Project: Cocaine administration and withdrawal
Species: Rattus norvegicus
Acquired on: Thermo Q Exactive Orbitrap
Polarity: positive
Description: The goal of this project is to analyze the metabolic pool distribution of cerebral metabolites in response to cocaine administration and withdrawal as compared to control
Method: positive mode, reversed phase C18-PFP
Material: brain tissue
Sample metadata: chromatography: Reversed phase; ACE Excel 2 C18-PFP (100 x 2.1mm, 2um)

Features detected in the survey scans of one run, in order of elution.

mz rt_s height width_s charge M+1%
146.2 31 9.8e5 4 - -
136.9 34 2.0e6 3 - -
246.8 34 1.7e5 3 - -
180.9 34 1.5e5 4 - -
123.0 34 7.2e6 4 1 13
150.9 34 3.4e6 4 1 18
218.8 34 1.4e6 3 - -
105.1 34 1.4e6 4 1 13
164.8 34 8.9e5 4 - -
119.1 34 6.8e5 4 1 16
138.9 34 5.8e5 4 1 5
166.9 34 5.7e5 3 - -
232.8 34 4.6e5 3 - -
138.1 34 4.5e5 4 - -
89.2 34 4.4e5 4 - -
220.8 34 4.1e5 4 1 21
178.8 34 2.9e5 4 - -
166.1 34 2.9e5 4 - -
234.8 34 2.4e5 3 1 22
121.1 34 2.2e5 4 - -
251.2 34 1.7e5 3 1 27
103.3 35 9.5e5 3 - -
133.0 35 5.1e5 4 1 16
219.9 35 4.0e5 4 - -
233.9 35 1.6e5 5 - -
104.5 35 1.5e5 3 - -
147.1 35 2.3e6 2 1 11
131.2 35 1.5e5 5 - -
259.0 37 2.3e5 2 - -
342.8 37 1.9e5 2 - -
410.8 37 1.5e5 2 - -
168.9 38 5.8e5 3 - -
107.1 38 5.4e5 3 - -
191.0 38 5.1e5 3 1 5
207.0 38 3.3e5 3 1 21
274.9 38 2.6e5 3 - -
494.8 38 1.7e5 2 1 25
290.9 38 1.7e5 2 - -
326.8 38 1.7e5 2 - -
194.1 38 4.5e5 3 - -
213.2 38 4.8e5 1 - -
197.2 38 2.1e5 1 - -
178.2 38 1.8e5 3 - -
175.2 39 9.9e6 1 1 7
156.2 39 2.7e6 1 1 8
222.1 39 8.2e5 1 1 8
206.1 39 4.3e5 1 - -
164.2 39 2.9e5 1 - -
358.2 39 2.6e5 1 - -
310.9 39 1.6e5 3 - -
104.2 39 1.7e6 1 - -
106.2 39 7.4e5 1 - -
367.2 39 6.7e5 1 1 16
142.1 39 4.4e5 2 - -
329.8 39 3.5e5 2 - -
324.9 39 2.2e5 1 - -
318.1 39 1.6e5 2 1 34
90.1 40 6.5e6 2 1 4
134.2 40 3.4e5 1 - -
126.2 40 2.5e5 1 - -
308.9 40 2.4e5 1 - -
184.1 40 1.0e7 2 1 6
147.1 40 7.8e6 2 - -
216.1 40 6.6e5 3 1 9
130.2 40 1.5e5 3 - -
120.2 40 8.7e5 2 - -
132.2 40 3.7e5 2 - -
277.1 40 2.0e5 2 - -
258.2 41 5.1e6 2 1 10
162.2 41 4.5e6 2 1 13
148.1 41 7.4e6 2 1 6
198.1 41 1.0e6 4 - -
327.7 41 3.8e5 2 1 11
334.0 41 2.2e5 2 - -
334.9 41 4.4e5 2 1 14
170.1 42 5.8e5 3 1 12
121.2 42 3.8e5 2 1 8
349.9 42 3.0e5 2 1 16
248.1 42 2.1e5 2 1 16
241.1 42 2.1e5 2 1 10
357.0 42 1.9e5 3 - -
332.1 42 1.7e5 3 - -
166.1 42 1.9e6 2 1 8
286.0 42 8.9e5 2 1 9
278.9 42 7.5e5 2 1 10
205.2 42 4.3e5 3 - -
169.2 42 3.9e5 3 - -
285.2 42 2.7e5 2 - -
465.7 42 2.0e5 2 1 13
202.0 42 1.9e5 3 - -
194.9 42 1.8e5 5 - -
309.1 43 2.3e5 3 - -
99.1 43 1.7e5 3 - -
146.2 43 5.8e5 2 - -
153.1 43 4.5e5 3 - -
440.8 43 4.4e5 2 1 14
127.1 43 3.8e5 2 1 8
173.1 43 3.1e5 3 - -
191.1 43 2.9e5 2 1 7
310.1 43 2.7e5 2 1 18
514.9 43 2.2e5 2 1 23
684.8 44 1.1e6 2 1 25
360.0 44 6.4e5 4 1 14
782.7 44 3.1e5 2 1 29
325.0 44 1.6e5 3 - -
93.1 44 1.5e7 6 1 3
185.0 44 2.1e6 3 1 8
104.2 44 1.8e6 2 1 5
111.0 44 1.5e6 6 1 4
124.9 44 1.0e6 6 - -
701.8 44 3.9e5 2 1 27
124.2 44 1.9e5 4 - -
701.1 44 1.7e5 2 - -
203.2 45 1.6e6 2 1 12
110.2 45 1.3e6 7 - -
222.0 45 7.0e5 5 - -
207.7 45 6.6e5 2 1 9
458.0 45 4.3e5 2 1 19
230.3 45 3.3e5 3 - -
116.1 45 3.4e7 2 1 5
230.9 45 2.5e6 2 1 12
336.9 45 3.5e5 2 1 17
175.9 45 2.3e5 2 - -
198.1 47 1.9e5 5 1 19
272.0 48 1.7e6 2 1 10
508.8 48 1.2e6 2 1 21
525.7 48 4.8e5 2 1 17
255.0 48 2.0e5 3 - -
775.6 49 1.5e5 3 1 26
758.7 49 3.5e5 2 1 29
175.2 50 2.1e6 2 1 8
522.0 50 1.3e6 3 1 19
486.8 50 3.3e5 2 1 19
504.8 50 2.2e5 3 1 30
171.2 50 1.6e5 2 1 11
504.2 50 2.6e5 2 - -
168.1 51 1.8e5 2 - -
145.1 51 2.3e5 12 - -
174.2 51 1.6e5 2 - -
255.0 52 2.7e6 2 1 12
150.2 53 1.2e6 2 1 12
198.1 53 1.9e5 3 - -
666.9 54 1.3e6 2 1 22
683.9 54 1.1e6 2 1 26
666.2 55 2.6e5 2 - -
278.1 55 9.1e5 2 1 14
160.2 56 4.5e5 2 1 10
433.9 57 3.0e5 2 1 16
136.1 57 2.6e5 2 - -
174.1 57 9.0e5 2 1 8
666.8 57 7.8e5 2 1 21
683.9 57 6.5e5 2 1 28
210.1 57 1.8e5 2 1 14
154.1 58 2.3e5 2 1 16
666.2 58 1.6e5 2 - -
784.1 58 9.0e5 2 1 29
118.1 59 2.7e7 2 1 5
234.9 59 1.2e6 2 1 10
234.2 59 1.5e5 2 - -
244.1 60 4.7e5 2 1 12
486.9 60 1.5e5 2 1 24
146.2 60 1.0e6 2 1 9
829.9 62 4.3e5 4 - -
828.2 62 2.7e5 2 - -
130.2 62 6.5e5 2 1 9
113.1 63 1.9e5 2 - -
189.2 63 2.9e5 3 1 15
845.3 63 1.7e5 4 - -
828.8 64 1.2e6 4 - -
846.0 64 1.1e6 4 1 32
256.1 65 1.9e5 2 1 14
170.1 66 7.6e6 2 1 8
204.2 66 5.3e5 2 1 16
252.2 66 1.7e5 2 1 14
998.1 66 5.1e5 2 1 41
130.2 67 3.4e5 2 - -
169.1 67 1.4e6 2 - -
336.9 67 6.1e5 2 1 16
176.1 67 3.4e5 2 1 9
124.1 67 1.2e6 2 - -
504.4 67 2.9e5 2 1 24
672.4 67 2.4e5 2 1 24
488.5 68 1.6e5 2 1 27
153.1 68 2.4e7 1 1 6
304.7 68 1.9e5 3 1 12
198.1 69 3.0e6 2 1 11
150.1 69 2.8e6 2 1 9
102.2 69 2.7e5 11 - -
533.6 69 1.9e5 2 1 22
990.9 69 4.6e5 4 1 41
280.1 70 4.7e6 2 1 11
149.0 70 2.1e5 1 - -
230.2 70 2.0e5 2 1 10
123.1 70 1.7e5 2 - -
137.1 70 1.0e6 2 1 7
114.2 70 6.4e5 2 1 9
93.1 71 9.8e5 3 1 4
282.2 73 1.8e5 2 1 18
166.1 74 2.4e5 2 - -
666.6 74 2.3e5 2 - -
675.2 74 2.1e5 2 - -
658.1 74 3.0e5 2 1 13
739.0 75 4.3e5 3 1 44
747.4 75 2.4e5 4 1 38
748.2 75 1.8e5 3 - -
316.2 75 5.0e5 2 1 23
756.1 75 2.1e5 4 - -
819.9 75 4.7e5 3 1 66
828.4 75 3.6e5 2 - -
837.3 75 3.6e5 2 1 24
346.2 75 1.6e5 2 1 16
900.8 76 3.0e5 2 1 81
909.5 76 2.8e5 1 1 40
918.2 76 2.2e5 2 1 30
990.5 76 1.8e5 2 - -
202.2 77 2.7e5 2 1 17
982.2 77 1.6e5 3 - -
999.4 77 1.5e5 3 - -
130.1 77 5.8e5 3 1 12
124.1 77 5.0e5 2 - -
153.1 77 4.8e5 2 1 10
259.1 77 4.3e5 2 1 14
348.2 77 4.3e5 2 1 14
312.1 77 2.1e5 3 1 17
107.1 78 4.1e5 2 1 5
139.0 78 3.8e5 2 - -
391.1 78 1.9e5 2 1 19
204.2 78 1.8e5 2 - -
332.1 78 1.7e5 4 1 18
221.2 78 1.5e5 2 - -
353.7 78 3.8e5 2 1 26
330.7 78 2.9e5 2 - -
225.1 79 1.7e7 2 1 11
223.2 79 6.9e5 2 - -
448.8 79 5.9e5 2 1 24
241.1 79 5.3e5 3 1 13
368.9 79 3.0e5 2 - -
162.1 79 2.9e5 3 - -
288.8 79 2.1e5 1 - -
222.2 79 3.4e5 2 - -
268.1 79 2.3e5 2 1 18
233.2 80 3.7e5 1 1 14
190.1 80 2.4e5 1 1 14
374.2 80 2.3e5 1 - -
488.7 80 5.3e5 2 1 20
375.0 80 1.9e5 2 - -
330.0 80 1.7e5 2 - -
186.1 81 6.9e6 2 1 10
429.8 81 9.4e5 2 1 19
425.8 81 5.5e5 2 1 22
370.9 81 2.0e5 2 1 22
182.1 81 5.8e6 2 1 10
366.9 81 1.9e5 2 1 31
245.1 82 1.3e6 3 1 13
326.1 82 1.9e5 2 1 16
118.2 82 7.5e5 3 - -
196.1 83 6.5e5 2 1 12
387.1 83 1.6e5 4 1 25
174.2 83 1.7e5 2 - -
119.1 84 7.2e5 2 1 7
136.1 84 3.5e5 2 - -
150.9 84 1.7e5 2 - -
238.1 84 1.1e6 2 1 12
245.2 84 2.5e5 2 - -
181.2 84 2.0e5 3 - -
386.0 85 2.5e5 2 - -
346.0 85 1.7e5 2 1 27
164.1 86 1.7e5 2 - -
145.2 86 7.8e5 6 - -
135.1 86 2.3e5 2 - -
152.1 86 2.1e5 2 - -
96.8 87 3.3e5 8 1 4
312.7 87 4.7e5 2 - -
468.4 87 4.7e5 2 - -
268.1 87 1.8e5 2 1 16
423.9 88 2.2e5 2 1 23
503.2 88 2.1e5 2 1 22
252.2 88 6.1e5 2 1 9
538.0 88 3.2e5 2 - -
501.0 88 2.1e5 2 1 28
132.1 88 2.6e7 2 1 6
262.8 88 9.2e5 2 1 14
276.0 89 2.6e5 2 1 12
86.2 89 2.4e5 2 1 12
284.1 90 1.4e6 2 1 14
551.0 90 1.7e5 2 - -
269.0 90 3.4e6 2 1 12
536.9 90 3.2e6 1 1 21
551.8 90 1.0e6 1 1 24
536.2 90 3.3e5 1 - -
819.5 90 1.5e5 1 - -
402.8 91 1.3e6 2 - -
402.1 91 3.3e5 2 - -
135.1 91 2.9e7 2 1 7
399.7 91 4.0e5 1 1 23
89.2 91 2.1e5 2 - -
265.8 92 1.1e6 2 1 14
375.0 92 1.8e5 2 1 20
265.1 92 1.7e5 2 - -
132.2 92 2.2e7 2 1 6
262.8 92 6.1e5 2 - -
86.3 92 1.6e5 2 - -
159.1 94 5.5e5 2 1 10
310.2 95 2.3e5 5 - -
126.1 96 3.6e5 2 - -
212.0 96 2.0e5 2 1 15
294.1 96 3.3e6 2 1 14
180.2 97 5.1e5 2 - -
371.1 98 7.9e5 2 1 17
288.1 98 3.4e5 2 1 21
285.0 99 2.6e5 2 1 20
145.2 99 4.4e5 41 - -
183.1 100 2.7e5 2 - -
198.1 101 3.2e5 2 1 16
285.1 101 1.5e5 2 - -
209.1 105 1.4e7 2 1 11
416.8 105 9.5e5 2 1 19
249.1 106 1.6e5 2 - -
371.1 107 2.2e5 3 1 18
413.9 111 2.3e5 2 1 24
239.1 111 2.5e5 2 1 16
360.1 112 4.1e5 2 1 25
174.2 112 2.0e7 2 1 9
173.3 112 1.2e6 2 - -
347.0 112 7.2e5 1 1 19
346.2 112 1.6e5 2 - -
247.2 113 3.0e5 2 1 18
151.2 113 1.8e5 2 - -
339.0 113 1.6e5 2 1 26
243.3 113 1.7e5 2 - -
166.1 114 2.1e7 2 1 9
330.8 114 7.2e5 2 1 15
441.7 114 3.3e5 2 1 20
120.2 114 1.8e5 2 1 13
198.1 114 4.1e6 2 1 10
277.2 114 1.6e5 2 1 24
328.1 116 1.4e6 2 1 17
360.2 116 3.5e5 2 1 22
428.7 117 1.9e5 2 1 13
520.0 118 1.2e6 2 1 24
269.1 119 7.2e5 1 1 13
196.1 119 3.5e5 2 - -
249.3 121 6.1e5 9 1 18
594.0 122 2.6e5 2 1 27
220.2 122 4.0e6 2 1 10
438.7 122 2.3e5 1 1 17
460.9 122 1.9e5 2 1 21
519.9 122 1.5e5 2 1 22
576.8 123 1.5e5 2 1 35
374.9 123 2.3e6 2 1 13
358.0 124 3.5e6 2 1 18
714.9 124 2.3e6 2 1 33
196.1 124 4.0e5 2 1 16
342.1 124 2.0e5 2 1 19
316.3 124 1.8e5 2 1 17
419.8 125 1.7e5 1 - -
189.1 126 2.3e5 2 1 14
418.1 126 1.8e5 2 - -
438.8 127 2.7e5 2 - -
238.2 128 1.8e5 2 1 24
469.4 128 8.6e5 2 1 4
625.4 128 5.9e5 2 - -
375.7 128 2.8e5 2 - -
357.9 129 3.8e5 2 1 16
374.6 129 1.6e5 2 - -
403.1 129 1.5e5 2 1 27
162.1 130 2.3e5 2 - -
501.2 131 3.0e5 2 1 24
499.1 131 2.0e5 2 1 33
367.1 132 9.9e5 2 1 19
416.1 132 1.6e5 2 - -
210.1 133 1.4e7 2 1 12
196.1 133 1.7e6 2 1 12
419.0 133 6.0e5 2 1 26
405.0 133 5.9e5 2 1 30
418.3 133 2.0e5 2 - -
404.3 133 1.8e5 2 - -
209.2 134 1.5e6 2 - -
413.9 134 6.3e5 2 1 30
301.3 134 3.5e5 2 - -
399.9 134 3.0e5 2 1 33
413.1 134 1.6e5 2 - -
205.1 135 3.1e7 2 1 11
408.9 135 2.4e6 1 1 23
471.8 135 4.5e5 2 1 10
188.2 135 3.6e5 2 1 11
707.1 135 3.2e5 2 1 20
816.9 135 2.0e5 1 1 55
408.2 135 3.0e5 2 - -
288.3 135 2.2e5 2 1 24
316.3 139 1.6e5 2 1 27
459.6 139 2.2e5 2 - -
301.3 139 1.0e6 2 1 23
612.4 139 1.9e5 2 - -
372.8 141 1.8e5 2 1 18
130.2 143 2.4e6 2 1 11
146.2 145 1.9e5 2 - -
114.2 148 3.9e5 2 1 11
300.1 148 3.3e5 2 1 26
237.1 148 2.5e5 2 1 16
